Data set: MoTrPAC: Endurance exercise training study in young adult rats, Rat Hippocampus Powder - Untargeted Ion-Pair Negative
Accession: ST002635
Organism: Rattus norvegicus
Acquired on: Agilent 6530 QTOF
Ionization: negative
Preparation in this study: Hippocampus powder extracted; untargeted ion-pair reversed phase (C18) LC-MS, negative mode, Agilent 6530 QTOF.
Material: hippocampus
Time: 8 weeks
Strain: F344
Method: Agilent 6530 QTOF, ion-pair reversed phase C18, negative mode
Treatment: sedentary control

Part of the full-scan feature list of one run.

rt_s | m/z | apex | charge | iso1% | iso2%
571 | 1095.043 | 3.3e3 | 1 | 40 | -
571 | 580.058 | 2.0e3 | 1 | 40 | -
571 | 759.114 | 1.4e3 | 1 | 44 | -
571 | 387.043 | 1.3e3 | - | - | -
571 | 505.064 | 1.3e3 | - | - | -
571 | 546.106 | 1.2e3 | 1 | 31 | -
571 | 935.141 | 1.0e3 | - | - | -
572 | 781.096 | 4.6e3 | 1 | 33 | -
572 | 984.142 | 4.6e3 | 1 | 35 | 16
572 | 807.088 | 4.3e3 | 1 | 47 | -
572 | 1004.115 | 3.2e3 | 1 | 37 | -
572 | 1000.107 | 3.1e3 | 1 | 36 | 16
572 | 550.028 | 1.7e3 | 1 | 31 | -
572 | 130.051 | 1.6e3 | - | - | -
572 | 982.033 | 1.5e3 | - | - | -
572 | 645.097 | 1.4e3 | - | - | -
572 | 907.070 | 1.4e3 | - | - | -
572 | 740.115 | 1.4e3 | 1 | 48 | -
572 | 1177.153 | 1.3e3 | - | - | -
572 | 968.064 | 1.3e3 | - | - | -
572 | 937.148 | 1.2e3 | 1 | 89 | -
572 | 966.064 | 1.2e3 | - | - | -
572 | 629.102 | 1.1e3 | - | - | -
572 | 1126.081 | 1.1e3 | - | - | -
572 | 994.103 | 1.0e3 | - | - | -
572 | 957.120 | 1.0e3 | - | - | -
573 | 415.034 | 2.8e3 | - | - | -
573 | 1028.106 | 2.7e3 | 1 | 41 | -
573 | 612.063 | 2.3e3 | 1 | 32 | -
573 | 905.132 | 2.1e3 | - | - | -
573 | 1026.097 | 1.6e3 | - | - | -
573 | 710.041 | 1.4e3 | - | - | -
573 | 88.041 | 1.3e3 | - | - | -
573 | 998.100 | 1.2e3 | - | - | -
573 | 435.120 | 1.1e3 | - | - | -
574 | 708.104 | 2.3e3 | 1 | 40 | -
574 | 653.078 | 1.9e3 | - | - | -
574 | 742.046 | 1.1e3 | - | - | -
574 | 450.031 | 1.0e3 | - | - | -
575 | 456.048 | 2.8e3 | - | - | -
